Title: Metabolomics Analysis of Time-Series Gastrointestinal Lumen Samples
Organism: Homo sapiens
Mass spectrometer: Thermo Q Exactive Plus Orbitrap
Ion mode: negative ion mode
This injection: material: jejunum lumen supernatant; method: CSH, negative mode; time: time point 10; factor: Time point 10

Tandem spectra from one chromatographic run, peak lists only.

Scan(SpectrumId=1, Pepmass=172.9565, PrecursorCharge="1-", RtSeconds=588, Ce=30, msms={154.9458: 100, 172.9565: 20})

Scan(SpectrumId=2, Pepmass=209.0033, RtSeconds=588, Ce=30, msms={76.9688: 3, 84.9892: 3, 99.0048: 3, 126.9997: 100, 141.0152: 22, 141.0522: 3, 166.9830: 4, 201.2219: 3})

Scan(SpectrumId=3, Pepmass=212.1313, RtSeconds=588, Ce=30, msms={92.0491: 27, 134.0267: 4, 136.0422: 23, 141.0000: 34, 146.0959: 52, 148.1117: 100, 156.0107: 19, 198.1073: 5})

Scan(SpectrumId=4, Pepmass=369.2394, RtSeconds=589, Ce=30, msms={73.2590: 53, 89.4748: 57, 203.0630: 82, 218.9488: 100, 226.7039: 52, 232.9649: 53, 239.6815: 57, 243.4413: 60, 315.6558: 63})

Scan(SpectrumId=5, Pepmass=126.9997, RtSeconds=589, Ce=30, msms={84.7136: 81, 89.8989: 83, 92.8447: 91, 93.1013: 100, 119.2591: 82})

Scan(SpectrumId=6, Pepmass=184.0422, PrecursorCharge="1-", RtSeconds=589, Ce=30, msms={76.9684: 5, 94.9791: 4, 124.0563: 1, 165.0122: 1, 166.0314: 10, 166.0853: 1, 182.0265: 2, 184.0422: 100})

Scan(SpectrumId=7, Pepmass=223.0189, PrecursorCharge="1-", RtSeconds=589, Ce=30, msms={99.0050: 3, 141.0154: 100})

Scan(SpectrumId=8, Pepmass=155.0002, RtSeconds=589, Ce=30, msms={72.9915: 100, 73.0282: 10, 79.9554: 7, 96.8815: 7})

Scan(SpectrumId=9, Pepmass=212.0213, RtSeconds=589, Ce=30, msms={92.0489: 32, 134.0264: 7, 136.0422: 22, 140.9998: 32, 146.0959: 48, 148.1116: 100, 156.0110: 22})

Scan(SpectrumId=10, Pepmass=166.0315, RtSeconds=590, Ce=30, msms={76.9687: 100, 121.3435: 87, 125.8888: 74})

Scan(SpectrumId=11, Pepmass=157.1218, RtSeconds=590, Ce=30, msms={75.0072: 29, 89.0225: 8, 93.0523: 5, 96.9744: 2, 98.9375: 17, 113.0957: 3, 113.9246: 83, 114.9326: 3, 139.0765: 2, 157.1219: 100})

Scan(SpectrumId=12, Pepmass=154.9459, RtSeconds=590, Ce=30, msms={72.9916: 20, 97.8719: 1, 137.8399: 1, 154.9458: 100})

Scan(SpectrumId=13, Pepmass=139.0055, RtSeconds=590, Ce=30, msms={71.3076: 4, 96.9586: 100, 120.9663: 3, 139.0056: 35})

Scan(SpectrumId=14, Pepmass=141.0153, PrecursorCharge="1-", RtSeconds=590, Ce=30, msms={77.2252: 89, 87.8149: 98, 99.2980: 100, 107.5692: 98})

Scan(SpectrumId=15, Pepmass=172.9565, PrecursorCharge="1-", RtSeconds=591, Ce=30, msms={154.9458: 100, 172.9564: 21})

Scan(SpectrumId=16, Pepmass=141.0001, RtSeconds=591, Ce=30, msms={98.9550: 100, 115.9182: 85})

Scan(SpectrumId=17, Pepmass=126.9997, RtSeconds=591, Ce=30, msms={73.8723: 77, 75.2737: 71, 90.3224: 100})

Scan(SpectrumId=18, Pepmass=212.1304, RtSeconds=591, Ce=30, msms={92.0490: 32, 134.0266: 5, 136.0421: 24, 140.9999: 34, 146.0959: 45, 148.1116: 100, 156.0112: 22})

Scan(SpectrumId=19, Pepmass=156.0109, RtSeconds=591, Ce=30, msms={78.9720: 3, 79.9797: 3, 92.0490: 45, 156.0110: 100})

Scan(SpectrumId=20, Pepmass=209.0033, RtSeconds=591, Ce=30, msms={76.9683: 4, 84.9889: 3, 99.0039: 2, 126.9997: 100, 127.0356: 2, 141.0153: 22, 166.9824: 4, 172.9562: 2, 191.0536: 2})

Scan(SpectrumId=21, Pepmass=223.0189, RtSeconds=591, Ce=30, msms={99.0047: 4, 141.0153: 100, 141.0517: 4})

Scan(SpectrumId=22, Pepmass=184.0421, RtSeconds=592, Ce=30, msms={76.9682: 6, 94.9789: 4, 107.8958: 1, 166.0310: 11, 166.0860: 1, 180.8648: 1, 182.0265: 2, 184.0421: 100})

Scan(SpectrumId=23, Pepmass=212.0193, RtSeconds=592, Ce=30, msms={92.0490: 29, 136.0422: 24, 140.9999: 32, 146.0959: 52, 148.1116: 100, 156.0110: 22})

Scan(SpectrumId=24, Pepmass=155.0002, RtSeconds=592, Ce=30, msms={72.9916: 100, 73.0279: 10, 85.0023: 6, 100.1388: 7})

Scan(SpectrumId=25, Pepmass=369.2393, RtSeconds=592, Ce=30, msms={75.7035: 96, 95.4571: 100, 152.8571: 96, 218.9475: 92, 253.4688: 87})

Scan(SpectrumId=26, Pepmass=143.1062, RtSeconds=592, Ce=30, msms={120.1088: 16, 143.1066: 100})

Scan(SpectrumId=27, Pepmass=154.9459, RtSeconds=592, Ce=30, msms={72.9915: 14, 73.0277: 2, 151.0180: 1, 154.9459: 100})

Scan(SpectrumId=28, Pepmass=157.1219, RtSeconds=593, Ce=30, msms={75.0073: 28, 82.9299: 2, 89.0228: 12, 93.0522: 3, 94.1026: 2, 98.9376: 21, 113.9247: 77, 143.8273: 2, 157.1219: 100})

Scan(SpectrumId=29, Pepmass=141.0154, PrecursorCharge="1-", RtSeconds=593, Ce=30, msms={81.5969: 100, 84.2159: 77, 90.8025: 75, 93.8548: 80, 110.5643: 92})

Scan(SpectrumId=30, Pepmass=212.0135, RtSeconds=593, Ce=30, msms={92.0490: 33, 136.0422: 25, 141.0000: 31, 146.0959: 51, 148.1116: 100, 156.0110: 22})

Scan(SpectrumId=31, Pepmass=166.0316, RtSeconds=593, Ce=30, msms={93.6387: 74, 99.2884: 86, 140.0910: 85, 148.0213: 100})

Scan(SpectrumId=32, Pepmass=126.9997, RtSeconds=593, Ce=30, msms={81.4140: 100})

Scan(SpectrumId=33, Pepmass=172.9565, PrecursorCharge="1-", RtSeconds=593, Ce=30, msms={154.9458: 100, 172.9565: 20})

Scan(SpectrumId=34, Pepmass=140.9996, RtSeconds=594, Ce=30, msms={73.9073: 100, 79.0184: 70, 86.8651: 66, 86.9296: 69, 88.0670: 83, 92.9554: 71, 96.1083: 76, 103.0824: 68, 119.8335: 71, 122.0790: 78, 123.0052: 63, 137.9760: 76})

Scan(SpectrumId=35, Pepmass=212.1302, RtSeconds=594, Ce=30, msms={92.0490: 32, 134.0261: 7, 136.0419: 21, 141.0000: 32, 146.0958: 46, 148.1116: 100, 156.0110: 21})

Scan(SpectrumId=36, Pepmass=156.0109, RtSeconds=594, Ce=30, msms={78.9720: 2, 79.9794: 3, 92.0490: 48, 156.0110: 100})

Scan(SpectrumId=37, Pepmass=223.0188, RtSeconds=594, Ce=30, msms={99.0051: 3, 141.0154: 100, 141.0521: 3})

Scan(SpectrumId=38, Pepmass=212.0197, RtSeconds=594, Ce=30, msms={92.0491: 32, 134.0267: 5, 136.0423: 23, 140.9999: 37, 146.0959: 50, 148.1116: 100, 156.0110: 22})

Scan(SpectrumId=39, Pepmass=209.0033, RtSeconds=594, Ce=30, msms={76.9689: 3, 84.9895: 3, 93.0267: 3, 99.0048: 4, 126.9996: 100, 141.0153: 29, 175.1888: 3, 203.0563: 3})

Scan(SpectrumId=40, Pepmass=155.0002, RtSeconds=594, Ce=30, msms={72.9916: 100, 73.0276: 11, 96.1172: 6})

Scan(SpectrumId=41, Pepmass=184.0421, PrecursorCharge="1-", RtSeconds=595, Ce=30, msms={76.9684: 6, 94.9790: 5, 153.8593: 1, 164.2156: 1, 166.0313: 10, 182.0265: 2, 184.0421: 100})

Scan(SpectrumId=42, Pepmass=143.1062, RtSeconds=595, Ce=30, msms={143.0238: 71, 143.1062: 100})

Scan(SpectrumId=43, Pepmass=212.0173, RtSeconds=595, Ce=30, msms={92.0490: 33, 136.0420: 22, 140.9999: 38, 146.0959: 44, 148.1116: 100, 156.0108: 18})

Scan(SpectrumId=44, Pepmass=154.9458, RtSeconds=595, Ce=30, msms={72.9915: 18, 73.0279: 2, 103.8689: 1, 113.0591: 2, 154.9458: 100})

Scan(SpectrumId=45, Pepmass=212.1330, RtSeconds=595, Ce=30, msms={92.0490: 29, 134.0264: 5, 136.0423: 21, 141.0000: 29, 146.0959: 47, 148.1116: 100, 156.0108: 21})

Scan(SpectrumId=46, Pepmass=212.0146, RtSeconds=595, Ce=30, msms={92.0490: 30, 134.0267: 5, 136.0420: 23, 141.0000: 30, 146.0959: 48, 148.1117: 100, 156.0110: 22})

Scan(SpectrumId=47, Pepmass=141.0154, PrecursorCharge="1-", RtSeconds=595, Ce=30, msms={73.0478: 100, 135.9803: 91})

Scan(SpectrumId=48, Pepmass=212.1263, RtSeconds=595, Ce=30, msms={92.0490: 31, 136.0421: 24, 140.9999: 37, 146.0959: 49, 148.1116: 100, 156.0111: 21})

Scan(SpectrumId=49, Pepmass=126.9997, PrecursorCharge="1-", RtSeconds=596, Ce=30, msms={94.7734: 100})

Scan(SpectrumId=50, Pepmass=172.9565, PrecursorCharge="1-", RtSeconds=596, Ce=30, msms={76.9684: 2, 154.9458: 100, 172.9565: 20})

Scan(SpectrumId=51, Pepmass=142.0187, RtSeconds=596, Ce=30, msms={83.1103: 100, 86.9789: 91})

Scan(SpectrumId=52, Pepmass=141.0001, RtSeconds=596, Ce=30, msms={71.7453: 94, 98.5220: 100, 135.1770: 90})

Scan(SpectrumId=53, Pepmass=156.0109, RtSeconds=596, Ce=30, msms={78.9716: 2, 79.9796: 4, 92.0490: 47, 156.0110: 100})

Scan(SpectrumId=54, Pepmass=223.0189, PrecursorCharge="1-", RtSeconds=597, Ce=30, msms={99.0046: 4, 141.0154: 100, 141.0514: 3})

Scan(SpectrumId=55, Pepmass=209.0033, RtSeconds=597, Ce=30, msms={76.9684: 4, 84.9892: 3, 94.9792: 2, 126.9996: 100, 141.0153: 24, 166.9824: 4, 175.0127: 2, 191.0543: 3, 201.2253: 4})

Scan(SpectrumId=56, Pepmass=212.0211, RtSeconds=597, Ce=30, msms={92.0490: 35, 134.0266: 6, 136.0420: 25, 140.9999: 37, 146.0959: 50, 148.1116: 100, 156.0110: 24, 212.0249: 12})

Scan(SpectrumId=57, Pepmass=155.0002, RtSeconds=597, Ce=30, msms={72.9915: 100, 73.0279: 13, 94.9793: 7})

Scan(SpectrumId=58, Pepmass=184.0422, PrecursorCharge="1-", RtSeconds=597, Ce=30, msms={76.9685: 6, 88.8967: 1, 94.9791: 3, 124.1534: 1, 164.0170: 1, 166.0316: 10, 182.0267: 1, 184.0421: 100})

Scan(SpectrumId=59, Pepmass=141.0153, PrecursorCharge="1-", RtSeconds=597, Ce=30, msms={72.0805: 75, 72.9647: 94, 74.8929: 76, 85.9427: 93, 96.1108: 95, 97.0157: 77, 101.1263: 95, 104.0969: 88, 106.8709: 100, 117.0815: 84, 122.1457: 99, 122.9395: 93, 132.1381: 81, 133.9192: 88, 139.0561: 99, 139.1178: 89})

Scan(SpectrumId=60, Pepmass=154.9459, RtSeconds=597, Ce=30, msms={72.9915: 19, 73.0277: 1, 90.0270: 1, 128.1083: 1, 134.9873: 1, 154.9458: 100})

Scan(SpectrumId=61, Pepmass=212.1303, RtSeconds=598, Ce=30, msms={92.0490: 29, 134.0265: 5, 136.0423: 24, 140.9999: 35, 146.0959: 51, 148.1116: 100, 156.0108: 23})

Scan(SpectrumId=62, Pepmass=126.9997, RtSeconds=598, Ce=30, msms={120.7240: 100})

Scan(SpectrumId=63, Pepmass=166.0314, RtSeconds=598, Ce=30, msms={75.6642: 76, 81.4559: 58, 88.8417: 66, 118.2776: 65, 148.0208: 100, 158.6220: 83})
